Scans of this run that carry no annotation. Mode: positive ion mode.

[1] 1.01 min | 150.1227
50-100%: 135.104 | 15-50%: 134.098 | 4-15%: 136.105, 134.995, 121.083, 120.080, 118.071, 116.932, 106.061

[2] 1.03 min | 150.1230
50-100%: 135.103, 134.095 | 15-50%: 136.105, 120.081 | 4-15%: 148.116, 137.158, 137.109, 137.065, 133.089, 120.945, 119.066, 118.067, 107.090, 106.069, 105.055, 93.073 | 0-4%: 138.924

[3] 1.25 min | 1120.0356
50-100%: 199.055 | 15-50%: 944.036, 943.983 | 4-15%: 1059.274, 944.927, 944.174, 851.066, 154.186

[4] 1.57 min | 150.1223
50-100%: 150.125, 135.104, 134.095 | 15-50%: 136.108, 122.011, 120.080, 107.070 | 4-15%: 134.943, 132.076, 119.978, 116.934, 112.993, 98.987

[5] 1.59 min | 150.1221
50-100%: 135.105 | 15-50%: 136.107, 134.096, 120.081 | 4-15%: 134.118, 122.018, 105.055, 104.046, 97.968, 91.052

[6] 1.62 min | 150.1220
50-100%: 135.104 | 15-50%: 150.125, 136.108, 134.096 | 4-15%: 137.107, 136.937, 132.968, 122.097, 121.083, 120.086, 119.075, 115.052, 108.081, 98.973, 95.074, 92.904 | 0-4%: 135.989, 107.072

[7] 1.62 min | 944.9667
50-100%: 913.096, 881.762, 809.734, 770.677, 736.204, 729.911, 321.129, 57.907 | 15-50%: 808.703, 696.688, 675.742, 179.208

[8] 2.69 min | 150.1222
50-100%: 135.104, 134.096 | 15-50%: 120.079 | 4-15%: 138.085, 137.110, 136.109, 134.946, 132.081, 122.098, 121.083, 118.063, 116.932, 115.057, 110.976, 108.087, 107.070, 106.060, 105.069, 93.073, 90.982 | 0-4%: 119.086

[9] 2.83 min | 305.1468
50-100%: 273.053, 270.952, 265.999, 263.900, 259.903, 244.917, 227.883, 226.907, 222.929, 217.034, 215.145, 209.870, 206.125, 195.964, 195.872, 190.968, 190.935, 184.076, 149.970, 127.037, 121.068, 111.115 | 15-50%: 242.931, 223.934, 202.158

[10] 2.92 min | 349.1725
50-100%: 342.810, 337.897, 320.014, 267.888, 267.058, 258.042, 253.896, 252.004, 232.946, 231.905, 229.029, 205.911, 193.955, 193.055, 169.898, 165.026, 163.111, 162.944, 162.908, 143.834, 138.095, 130.085, 109.029 | 15-50%: 341.246, 224.012, 161.011, 124.879, 106.006

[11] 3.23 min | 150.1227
50-100%: 135.103, 134.097 | 15-50%: 136.106 | 4-15%: 148.123, 128.048, 120.080, 119.072, 118.934, 116.930, 109.091, 107.072, 93.075, 91.056, 90.975

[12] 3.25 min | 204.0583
50-100%: 162.055 | 15-50%: 200.997, 171.088, 170.000, 165.026, 164.921, 158.970, 151.003, 144.044, 116.050, 98.071, 91.055 | 4-15%: 163.056, 155.020, 154.913, 145.051, 122.954

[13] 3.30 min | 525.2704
50-100%: 523.221, 519.975, 518.950, 462.230, 460.806, 457.093, 440.825, 413.261, 404.889, 400.867, 392.022, 383.000, 376.925, 360.411, 354.886, 351.169, 336.089, 328.027, 323.104, 316.014, 305.146, 304.961, 292.871, 272.957, 271.109, 269.078, 266.879, 264.135, 230.075, 218.109, 216.065, 202.053, 162.094, 155.070, 152.894, 139.079

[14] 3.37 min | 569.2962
50-100%: 565.016, 530.094, 523.221, 506.419, 465.028, 435.974, 422.832, 420.698, 418.505, 415.384, 404.473, 351.140, 350.886, 341.161, 338.132, 313.032, 297.140, 255.119, 241.123, 189.078, 164.066, 160.048, 107.967 | 15-50%: 565.949, 560.630, 540.394, 502.784, 488.144, 439.835, 330.812, 329.149, 317.137, 295.120, 263.127

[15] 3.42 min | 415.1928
50-100%: 219.100 | 15-50%: 237.108 | 4-15%: 378.903, 260.134, 245.070, 223.012, 220.102, 217.076, 188.078 | 0-4%: 365.161, 267.165, 250.128, 241.092, 225.913, 203.090, 200.166, 196.252, 191.042, 185.215, 184.917, 179.104, 104.107

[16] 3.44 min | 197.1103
50-100%: 133.102, 105.071 | 15-50%: 170.966, 107.087 | 4-15%: 181.054, 180.110, 177.089, 174.971, 163.079, 161.094, 158.972, 156.959, 153.022, 137.097, 136.119, 135.933, 131.087, 131.051, 123.045, 121.063, 119.092, 119.012, 118.080, 117.073, 116.978, 115.051, 109.099, 109.064, 108.052, 107.045, 106.071, 103.054, 97.070, 96.996, 91.062

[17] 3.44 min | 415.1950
50-100%: 219.099 | 15-50%: 237.106, 220.102 | 4-15%: 413.347, 410.165, 359.245, 340.882, 331.001, 328.886, 295.117, 283.936, 277.096, 272.928, 269.095, 267.087, 263.060, 259.890, 256.172, 254.941, 250.043, 248.990, 240.984, 229.156, 223.033, 222.896, 221.994, 221.079, 187.026, 180.006, 179.027, 177.054, 174.040, 173.037, 146.094, 98.979, 96.929

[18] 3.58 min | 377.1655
50-100%: 305.156 | 15-50%: 375.196, 372.852, 361.176, 350.159, 349.156, 343.204, 341.230, 336.854, 313.084, 306.160, 295.024, 294.880, 287.150, 285.117, 284.992, 281.926, 280.042, 276.040, 271.096, 255.131, 253.040, 238.934, 225.985, 207.071, 195.875, 190.981, 163.076, 161.942, 158.959, 157.895, 142.021, 138.971, 129.050, 129.020, 121.028

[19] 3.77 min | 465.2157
50-100%: 428.890, 417.180, 412.187, 400.829, 393.207, 386.937, 379.070, 376.204, 375.189, 372.146, 344.836, 323.155, 313.201, 308.126, 303.199, 277.143, 261.111, 252.124, 247.006, 244.053, 240.950, 206.940, 202.997, 192.073, 183.007, 172.092, 164.942, 159.075, 158.965, 155.080, 123.078 | 15-50%: 333.206, 259.057, 255.030, 193.042, 185.082

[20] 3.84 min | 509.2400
50-100%: 507.243, 463.176, 437.241, 430.920, 413.096, 412.081, 404.069, 383.114, 371.122, 371.014, 350.070, 331.363, 325.089, 320.905, 314.929, 309.111, 307.151, 295.048, 277.086, 271.063, 239.125, 239.051, 231.103, 207.063, 200.106, 183.100 | 15-50%: 476.949, 459.022, 390.079, 382.082, 328.244, 316.906, 285.057, 193.011, 184.068, 173.091

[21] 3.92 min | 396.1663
50-100%: 360.205 | 15-50%: 382.989, 377.146, 375.023, 361.204, 343.127, 335.181, 310.134, 307.923, 291.089, 288.981, 276.106, 260.002, 255.065, 253.038, 248.114, 241.077, 232.017, 223.039, 219.109, 219.071, 209.081, 198.987, 188.077, 175.970, 173.088, 164.066, 159.083, 151.117, 140.003, 136.986, 136.061, 122.071, 112.994, 109.076, 95.051

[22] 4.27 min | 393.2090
50-100%: 207.097, 177.086 | 15-50%: 393.210, 363.186, 345.205, 333.165, 279.123, 276.970, 276.927, 260.066, 255.049, 254.137, 245.042, 239.993, 222.899, 222.080, 214.987, 212.015, 209.121, 197.922, 189.121, 186.077, 178.089, 173.046, 172.055, 169.108, 153.061, 149.018, 126.092, 116.915 | 4-15%: 370.876, 315.176, 293.058, 233.146, 152.982, 133.062

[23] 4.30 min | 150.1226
50-100%: 135.104, 134.096 | 15-50%: 136.108, 120.081 | 4-15%: 148.110, 133.972, 121.081, 118.984, 116.054, 115.055, 106.064, 105.060, 93.073, 91.056 | 0-4%: 147.076, 139.004, 134.962, 122.097, 119.073, 107.955, 107.086, 48.077

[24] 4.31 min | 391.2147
50-100%: 177.088 | 15-50%: 304.117, 260.156, 237.076, 207.098, 178.088, 163.000, 159.115, 159.060, 130.995, 119.055, 105.071 | 4-15%: 375.181, 359.113, 345.124, 329.193, 312.092, 299.140, 283.154, 271.089, 265.107, 253.134, 238.906, 228.971, 227.084, 222.130, 211.957, 208.102, 163.025, 157.096, 153.130, 150.028, 142.011, 141.071, 117.070, 95.047

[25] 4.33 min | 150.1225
50-100%: 135.103, 134.095 | 4-15%: 148.106, 136.107, 135.071, 133.087, 122.093, 121.086, 120.080, 119.078, 115.057, 108.089, 107.078, 106.063, 103.051 | 0-4%: 123.100, 92.058, 87.909

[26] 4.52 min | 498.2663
50-100%: 184.074 | 15-50%: 342.928, 104.106 | 4-15%: 480.272, 423.225, 411.157, 325.994, 315.222, 304.180, 298.157, 285.130, 282.114, 281.169, 277.129, 260.105, 259.066, 258.112, 243.940, 240.154, 239.032, 225.118, 200.042, 185.112, 185.079, 175.105, 165.092, 163.076, 137.054, 131.008, 123.036, 119.081, 116.071, 113.063, 107.084, 98.973, 75.997

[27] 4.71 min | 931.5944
50-100%: 467.324, 466.316, 448.307, 430.293, 412.287 | 15-50%: 488.286, 468.330, 450.316, 449.307, 431.298, 414.286, 413.288, 337.252 | 4-15%: 879.028, 827.413, 749.199, 723.607, 693.980, 641.369, 510.270, 469.183, 465.350, 461.263, 452.094, 448.361, 443.143, 441.301, 433.303, 431.359, 369.130, 348.222, 331.087, 324.207, 294.939, 149.094, 125.090

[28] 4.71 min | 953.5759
50-100%: 488.298 | 15-50%: 490.301, 489.304, 468.308 | 4-15%: 908.196, 851.178, 835.430, 801.397, 799.798, 761.165, 750.207, 680.234, 641.202, 634.227, 633.069, 610.260, 506.204, 503.239, 502.815, 491.809, 488.377, 479.224, 467.215, 466.310, 464.170, 452.276, 449.301, 432.284, 431.299, 430.280, 389.214, 384.162, 364.150, 243.185, 239.112, 226.949

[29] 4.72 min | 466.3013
50-100%: 412.284, 337.252 | 15-50%: 413.288, 338.259, 320.243, 319.240, 243.175, 229.158, 227.178, 227.141, 213.161, 209.131, 199.147, 159.116, 158.081 | 4-15%: 321.238, 309.259, 295.244, 295.208, 277.198, 263.178, 255.172, 241.193, 241.158, 237.167, 223.146, 211.146, 210.114, 201.164, 173.132, 171.115, 159.084, 147.116, 121.100, 119.083, 107.083

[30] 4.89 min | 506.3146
50-100%: 292.264 | 15-50%: 275.262, 222.096, 214.060, 184.068, 182.119, 125.138, 124.074 | 4-15%: 472.224, 454.336, 403.242, 371.928, 347.158, 310.278, 294.270, 293.265, 293.168, 279.164, 220.937, 219.210, 216.997, 212.091, 161.125, 152.113, 145.051, 139.089, 138.088, 135.085, 122.095, 122.067, 121.101, 121.068, 118.100, 110.060, 107.084, 106.076

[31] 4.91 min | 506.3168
50-100%: 292.260 | 15-50%: 351.125, 278.277, 275.254, 229.131, 177.163, 135.115, 121.064, 65.962 | 4-15%: 503.258, 439.164, 427.198, 389.203, 339.048, 329.128, 326.275, 320.132, 293.260, 293.066, 271.139, 262.934, 261.207, 261.072, 249.081, 234.220, 225.124, 195.116, 192.092, 175.079, 173.138, 165.113, 149.092, 148.111, 139.079, 131.094, 127.001

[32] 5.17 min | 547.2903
50-100%: 545.333, 531.275, 488.265, 487.262, 456.268, 396.722, 390.035, 373.184, 359.192, 335.232, 329.148, 299.174, 270.052, 267.074, 252.127, 223.063, 209.113, 111.121 | 15-50%: 531.243, 485.260, 436.831, 434.231, 433.199, 404.129, 374.172, 329.186, 303.847, 255.160, 223.030, 211.092, 193.097, 184.073, 167.090, 163.073, 161.087, 158.962

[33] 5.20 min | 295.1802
50-100%: 137.060 | 15-50%: 161.954 | 4-15%: 289.170, 270.886, 247.177, 224.244, 221.069, 219.124, 208.086, 207.106, 203.175, 192.956, 189.078, 176.966, 175.954, 161.135, 159.035, 158.927, 147.988, 147.116, 140.915, 138.062, 136.935, 136.005, 135.122, 133.963, 133.020, 126.058, 125.998, 121.963, 121.101, 119.081, 109.108, 109.066, 107.049, 91.058

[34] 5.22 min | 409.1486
50-100%: 407.235, 393.300, 370.163, 363.174, 351.173, 329.167, 303.112, 295.147, 292.884, 289.106, 269.048, 261.146, 260.753, 259.043, 258.134, 251.116, 245.076, 223.068, 215.127, 214.969, 214.112, 195.035, 184.963, 183.116, 171.085, 165.016, 139.001, 126.956, 97.060 | 15-50%: 349.199, 329.041, 269.071, 262.053, 251.079, 215.022, 120.087

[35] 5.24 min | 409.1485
50-100%: 407.243, 377.250, 376.227, 375.220, 371.217, 357.196, 349.170, 339.219, 327.141, 323.190, 307.106, 295.147, 293.918, 261.155, 251.091, 250.902, 250.187, 239.060, 238.018, 231.081, 225.124, 212.099, 185.011, 181.091, 170.098, 149.135, 146.910, 142.026, 135.011, 123.120, 109.062, 105.055, 98.977 | 15-50%: 335.185, 289.103, 248.958

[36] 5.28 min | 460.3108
50-100%: 280.261 | 15-50%: 310.109, 287.130, 262.254, 250.251, 244.111, 237.113, 236.253, 197.058, 136.119, 117.068 | 4-15%: 400.935, 397.332, 383.297, 375.247, 370.168, 363.945, 347.257, 322.250, 320.840, 297.237, 292.143, 290.255, 289.174, 282.272, 261.143, 256.172, 245.079, 219.095, 216.976, 144.051, 127.039, 123.042, 119.084, 112.073, 91.055

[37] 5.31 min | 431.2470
50-100%: 411.249, 411.204, 406.219, 399.684, 360.237, 349.199, 347.175, 334.868, 292.925, 287.194, 286.948, 283.204, 269.079, 246.967, 227.072, 209.075, 207.046, 205.083, 189.088, 169.100, 169.048, 167.000, 158.970, 137.079, 128.116, 104.102 | 15-50%: 406.926, 383.230, 292.952, 287.153, 263.143, 247.080, 242.017, 213.135, 185.090, 159.035

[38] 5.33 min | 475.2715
50-100%: 473.334, 472.304, 455.197, 450.867, 439.030, 426.366, 415.226, 403.165, 387.198, 385.192, 375.231, 375.173, 374.237, 363.178, 338.098, 312.169, 307.141, 295.130, 294.044, 292.895, 279.133, 259.874, 259.114, 253.101, 243.179, 237.070, 211.060, 205.020, 200.103, 188.148, 175.142, 173.010, 171.086, 158.960, 157.101, 132.118

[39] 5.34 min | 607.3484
50-100%: 605.354, 547.285, 497.341, 408.115, 300.122, 202.150 | 15-50%: 548.301, 534.203, 524.860, 471.332, 466.183, 426.194, 406.183, 399.887, 389.186, 381.152, 365.084, 361.133, 355.055, 338.168, 327.069, 322.053, 320.894, 319.195, 285.127, 259.104, 250.124, 247.124, 237.941, 237.113, 219.165, 217.119, 184.073, 151.076, 147.120, 104.106

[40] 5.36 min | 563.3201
50-100%: 561.343, 531.071, 502.254, 501.256, 478.189, 435.169, 299.141, 293.216, 236.082, 220.937, 191.114, 184.073, 171.136 | 15-50%: 516.216, 500.236, 453.251, 451.257, 447.204, 445.215, 439.222, 420.246, 417.216, 393.171, 392.228, 381.196, 345.143, 340.868, 323.169, 311.074, 307.030, 293.110, 292.164, 249.150, 167.062, 107.970, 105.069

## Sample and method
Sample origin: Acropora yongei
Acquired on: maXis
Method: C18 UPLC, positive ESI, maXis Q-TOF
Material: coral tissue extract
Extract: 70% methanol
Title: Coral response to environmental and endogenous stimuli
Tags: coral, bleaching, growth, ontogeny
MassIVE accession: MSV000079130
